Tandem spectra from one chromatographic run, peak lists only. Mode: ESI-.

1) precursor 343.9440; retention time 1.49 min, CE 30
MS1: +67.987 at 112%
| Ion m/z | norm. int. |
| ---: | ---: |
| 112.984 | 12 |
| 118.050 | 2 |
| 124.006 | 100 |
| 191.994 | 16 |

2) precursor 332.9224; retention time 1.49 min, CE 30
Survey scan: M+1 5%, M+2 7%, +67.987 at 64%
| Ion m/z | norm. int. |
| ---: | ---: |
| 112.984 | 100 |
| 128.034 | 4 |

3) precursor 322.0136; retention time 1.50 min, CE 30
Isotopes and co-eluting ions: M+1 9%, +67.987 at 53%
| Ion m/z | norm. int. |
| ---: | ---: |
| 72.007 | 2 |
| 74.023 | 3 |
| 100.039 | 3 |
| 101.023 | 4 |
| 102.955 | 24 |
| 103.039 | 3 |
| 112.984 | 37 |
| 118.050 | 100 |
| 119.053 | 3 |
| 186.038 | 35 |
| 186.938 | 7 |

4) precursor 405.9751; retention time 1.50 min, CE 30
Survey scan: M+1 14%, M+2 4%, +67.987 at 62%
| Ion m/z | norm. int. |
| ---: | ---: |
| 89.023 | 2 |
| 102.955 | 28 |
| 112.984 | 100 |
| 116.045 | 7 |
| 118.050 | 80 |
| 128.034 | 2 |
| 128.958 | 2 |
| 171.027 | 2 |
| 184.033 | 6 |
| 186.038 | 99 |
| 186.939 | 11 |
| 254.927 | 7 |

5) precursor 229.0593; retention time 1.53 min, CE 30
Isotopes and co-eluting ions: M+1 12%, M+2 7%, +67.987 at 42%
| Ion m/z | norm. int. |
| ---: | ---: |
| 145.061 | 6 |
| 145.097 | 100 |
| 146.100 | 3 |
| 161.092 | 51 |

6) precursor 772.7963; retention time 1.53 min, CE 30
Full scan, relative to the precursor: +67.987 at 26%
| Ion m/z | norm. int. |
| ---: | ---: |
| 112.984 | 100 |
| 180.972 | 36 |
| 218.949 | 5 |
| 248.961 | 40 |
| 286.937 | 9 |
| 302.912 | 4 |
| 316.948 | 4 |
| 318.886 | 3 |

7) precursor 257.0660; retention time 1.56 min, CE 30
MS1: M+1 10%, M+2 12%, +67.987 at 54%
| Ion m/z | norm. int. |
| ---: | ---: |
| 104.953 | 3 |
| 125.034 | 2 |
| 131.081 | 100 |
| 156.077 | 9 |
| 173.103 | 98 |
| 174.108 | 3 |
| 189.002 | 2 |
| 189.088 | 2 |
| 189.123 | 3 |

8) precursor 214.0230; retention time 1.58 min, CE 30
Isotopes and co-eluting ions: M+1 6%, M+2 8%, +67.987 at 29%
| Ion m/z | norm. int. |
| ---: | ---: |
| 88.039 | 100 |
| 130.061 | 31 |
| 145.097 | 24 |
| 146.101 | 2 |
| 154.061 | 4 |

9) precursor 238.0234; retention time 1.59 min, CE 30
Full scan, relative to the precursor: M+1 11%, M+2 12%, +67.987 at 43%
| Ion m/z | norm. int. |
| ---: | ---: |
| 89.023 | 9 |
| 112.984 | 3 |
| 137.034 | 3 |
| 154.061 | 100 |
| 155.065 | 4 |

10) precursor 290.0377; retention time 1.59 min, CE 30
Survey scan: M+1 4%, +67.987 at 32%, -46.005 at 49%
| Ion m/z | norm. int. |
| ---: | ---: |
| 112.984 | 7 |
| 141.066 | 3 |
| 145.097 | 4 |
| 154.061 | 100 |
| 155.064 | 3 |
| 176.043 | 12 |

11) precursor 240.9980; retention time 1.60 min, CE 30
| Ion m/z | norm. int. |
| ---: | ---: |
| 131.081 | 88 |
| 156.077 | 8 |
| 173.104 | 100 |
| 174.108 | 2 |
| 180.033 | 3 |

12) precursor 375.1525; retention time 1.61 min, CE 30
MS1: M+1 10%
| Ion m/z | norm. int. |
| ---: | ---: |
| 154.061 | 100 |
| 155.065 | 3 |

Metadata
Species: Mus musculus
Instrument: Thermo Q Exactive Orbitrap
Study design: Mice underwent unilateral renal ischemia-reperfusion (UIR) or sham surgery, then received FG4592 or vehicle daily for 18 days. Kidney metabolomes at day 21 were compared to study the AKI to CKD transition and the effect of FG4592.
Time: day 21 after surgery
Treatment: sham surgery
Method: negative mode
Material: kidney
Strain: C57BL/6
Study: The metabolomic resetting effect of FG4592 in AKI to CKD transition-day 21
